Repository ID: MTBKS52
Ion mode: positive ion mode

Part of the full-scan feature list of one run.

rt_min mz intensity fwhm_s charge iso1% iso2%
17.28 509.440 2.7e1 5 - - -
17.29 661.580 5.3e1 8 - - -
17.29 574.481 5.1e1 8 - - -
17.29 720.642 5.0e1 2 - - -
17.29 355.263 4.5e1 5 - - -
17.29 675.600 3.9e1 4 - - -
17.29 508.441 3.5e1 5 - - -
17.29 766.462 2.9e1 5 - - -
17.29 715.599 2.8e1 5 - - -
17.29 466.400 2.6e1 4 - - -
17.29 767.713 1.7e1 6 - - -
17.29 112.089 1.5e1 5 - - -
17.30 621.559 5.6e1 5 - - -
17.30 702.604 5.5e1 4 - - -
17.30 487.331 4.5e1 6 - - -
17.30 537.476 3.3e1 10 - - -
17.30 714.614 2.9e1 5 - - -
17.30 339.330 2.3e1 3 - - -
17.30 511.468 1.7e1 4 - - -
17.31 672.585 5.5e1 11 - - -
17.31 601.489 3.7e1 11 - - -
17.31 521.452 2.6e1 5 - - -
17.31 427.267 2.0e1 8 - - -
17.31 774.741 1.8e1 3 - - -
17.31 438.360 1.6e1 6 - - -
17.32 653.621 5.0e1 4 - - -
17.32 535.461 2.8e1 4 - - -
17.32 605.842 2.2e1 7 - - -
17.32 462.824 1.7e1 11 - - -
17.32 1103.647 1.4e1 4 - - -
17.33 565.499 5.0e1 3 - - -
17.33 615.504 4.8e1 7 - - -
17.33 413.240 4.7e1 3 - - -
17.33 273.159 4.7e1 10 - - -
17.33 689.592 4.0e1 5 - - -
17.33 555.520 2.9e1 11 - - -
17.33 505.417 1.3e1 2 - - -
17.34 700.607 5.4e1 4 - - -
17.34 704.646 5.2e1 4 - - -
17.34 534.464 5.0e1 6 - - -
17.34 675.603 4.8e1 15 - - -
17.34 682.577 4.1e1 6 - - -
17.34 561.476 3.6e1 12 - - -
17.34 217.099 2.2e1 6 - - -
17.34 529.405 2.0e1 4 - - -
17.34 739.612 1.9e1 5 - - -
17.34 483.437 1.6e1 6 - - -
17.34 408.332 1.3e1 6 - - -
17.34 524.475 5.4e1 23 - - -
17.34 647.576 4.1e1 5 - - -
17.34 498.874 3.4e1 4 - - -
17.35 651.591 5.2e1 3 - - -
17.35 629.522 4.7e1 9 - - -
17.35 563.478 4.1e1 6 - - -
17.35 570.563 3.3e1 4 - - -
17.36 553.506 4.4e1 13 - - -
17.36 569.528 3.9e1 10 - - -
17.37 603.506 4.8e1 5 - - -
17.37 551.487 4.4e1 7 - - -
17.37 613.502 4.3e1 5 - - -
17.37 487.323 3.8e1 11 - - -
17.37 549.465 2.8e1 3 - - -
17.37 498.456 2.8e1 4 - - -
17.37 326.857 2.3e1 8 - - -
17.37 433.312 1.8e1 3 - - -
17.37 701.483 1.5e1 4 - - -
17.37 391.254 1.2e1 6 - - -
17.38 574.489 5.0e1 4 - - -
17.38 508.461 2.9e1 2 - - -
17.39 637.586 5.1e1 3 - - -
17.39 686.591 5.0e1 4 - - -
17.39 581.539 4.7e1 5 - - -
17.39 556.541 2.8e1 7 - - -
17.39 772.641 2.5e1 8 - - -
17.39 523.461 2.5e1 5 - - -
17.39 713.603 2.0e1 4 - - -
17.39 633.559 5.3e1 8 - - -
17.39 617.522 5.1e1 9 - - -
17.39 362.908 4.9e1 20 - - -
17.39 597.570 4.0e1 6 - - -
17.39 401.911 3.8e1 14 - - -
17.39 520.441 3.4e1 7 - - -
17.39 182.190 3.1e1 6 - - -
17.39 530.433 1.8e1 10 - - -
17.40 684.578 4.4e1 5 - - -
17.40 510.461 3.9e1 9 - - -
17.40 587.475 3.6e1 16 - - -
17.40 558.470 3.2e1 4 - - -
17.40 737.640 2.8e1 5 - - -
17.40 537.880 2.8e1 5 - - -
17.40 687.457 2.4e1 6 - - -
17.41 469.896 4.9e1 7 - - -
17.41 663.609 4.4e1 5 - - -
17.41 413.252 4.3e1 6 - - -
17.41 583.538 3.9e1 3 - - -
17.41 572.467 3.4e1 5 - - -
17.41 570.561 2.5e1 3 - - -
17.41 841.709 1.5e1 3 - - -
17.42 653.601 4.9e1 9 - - -
17.42 605.534 4.8e1 4 - - -
17.42 684.143 4.3e1 4 1 60 47
17.42 651.598 4.1e1 5 - - -
17.42 522.465 3.9e1 8 - - -
17.42 685.387 2.2e1 4 - - -
17.42 385.268 9.1e0 5 - - -
17.43 690.622 5.3e1 4 1 56 -
17.43 1022.564 3.4e1 6 - - -
17.43 494.438 2.2e1 4 - - -
17.43 504.417 1.7e1 3 - - -
17.44 647.568 5.7e1 6 - - -
17.44 581.530 5.3e1 6 - - -
17.44 621.558 5.2e1 4 - - -
17.44 455.287 4.5e1 5 - - -
17.44 657.547 3.7e1 4 - - -
17.44 535.447 3.0e1 7 - - -
17.44 699.159 3.0e1 5 - - -
17.44 557.437 2.5e1 6 - - -
17.44 605.855 2.5e1 9 - - -
17.44 103.962 1.8e1 6 - - -
17.44 365.869 1.4e1 4 - - -
17.44 400.286 1.3e1 3 - - -
17.45 625.577 4.4e1 6 - - -
17.45 671.563 3.8e1 6 - - -
17.45 760.664 2.5e1 4 - - -
17.45 723.678 2.5e1 3 - - -
17.45 569.804 1.5e1 5 - - -
17.45 540.505 5.3e1 18 - - -
17.45 469.888 3.8e1 4 - - -
17.45 546.457 3.4e1 7 - - -
17.45 547.451 3.1e1 4 - - -
17.45 422.305 2.3e1 5 - - -
17.45 511.481 1.9e1 7 - - -
17.45 713.593 1.7e1 5 - - -
17.46 714.622 3.9e1 6 - - -
17.47 588.501 5.8e1 17 - - -
17.47 623.396 5.4e1 5 - - -
17.47 684.585 4.2e1 4 - - -
17.47 643.538 4.1e1 16 - - -
17.47 657.561 3.5e1 5 - - -
17.47 215.120 2.6e1 4 - - -
17.48 700.599 4.0e1 6 - - -
17.48 560.468 3.9e1 5 - - -
17.48 573.462 3.8e1 7 - - -
17.48 744.643 3.2e1 5 - - -
17.48 715.604 2.3e1 4 - - -
17.48 507.430 1.6e1 6 - - -
17.48 816.514 1.6e1 7 - - -
17.49 904.439 5.5e1 3 - - -
17.49 833.396 5.4e1 3 - - -
17.49 773.394 4.7e1 4 - - -
17.49 814.421 3.3e1 4 - - -
17.49 1001.392 2.9e1 3 - - -
17.49 1221.627 2.4e1 4 - - -
17.49 494.421 2.0e1 3 - - -
17.50 581.539 5.8e1 7 - - -
17.50 637.576 5.1e1 6 - - -
17.50 508.440 3.2e1 6 - - -
17.50 102.090 2.3e1 6 - - -
17.50 528.505 2.3e1 5 - - -
17.50 536.474 5.7e1 14 - - -
17.51 1022.552 5.6e1 5 - - -
17.51 469.899 3.6e1 4 - - -
17.51 627.496 3.5e1 3 - - -
17.52 565.507 4.7e1 3 - - -
17.52 683.567 3.6e1 5 - - -
17.52 537.474 3.4e1 12 - - -
17.52 512.479 2.6e1 4 - - -
17.53 619.534 5.8e1 11 - - -
17.53 579.529 5.1e1 7 - - -
17.53 631.531 5.0e1 9 - - -
17.53 560.477 4.7e1 3 - - -
17.53 526.492 4.5e1 8 - - -
17.53 603.512 4.3e1 9 - - -
17.53 625.591 4.2e1 6 - - -
17.53 563.485 4.2e1 3 - - -
17.53 229.133 3.5e1 6 - - -
17.53 542.518 3.0e1 10 - - -
17.53 304.965 2.3e1 5 - - -
17.54 129.990 5.4e1 36 - - -
17.54 591.514 4.8e1 5 - - -
17.54 595.557 4.2e1 4 - - -
17.54 561.463 3.4e1 9 - - -
17.54 442.278 1.9e1 4 - - -
17.54 1222.654 1.7e1 3 - - -
17.55 602.507 5.7e1 4 - - -
17.55 649.593 5.6e1 4 - - -
17.55 647.569 5.1e1 4 - - -
17.55 663.588 4.4e1 4 - - -
17.55 703.609 3.7e1 6 - - -
17.55 642.522 3.6e1 4 - - -
17.55 639.615 3.3e1 5 - - -
17.55 506.427 2.6e1 8 - - -
17.55 545.443 2.3e1 3 - - -
17.55 770.779 1.9e1 4 - - -
17.56 574.484 5.4e1 19 - - -
17.56 617.516 5.2e1 8 - - -
17.56 628.519 4.0e1 3 - - -
17.56 629.519 3.9e1 8 - - -
17.56 712.607 3.5e1 10 - - -
17.56 520.448 3.2e1 13 - - -
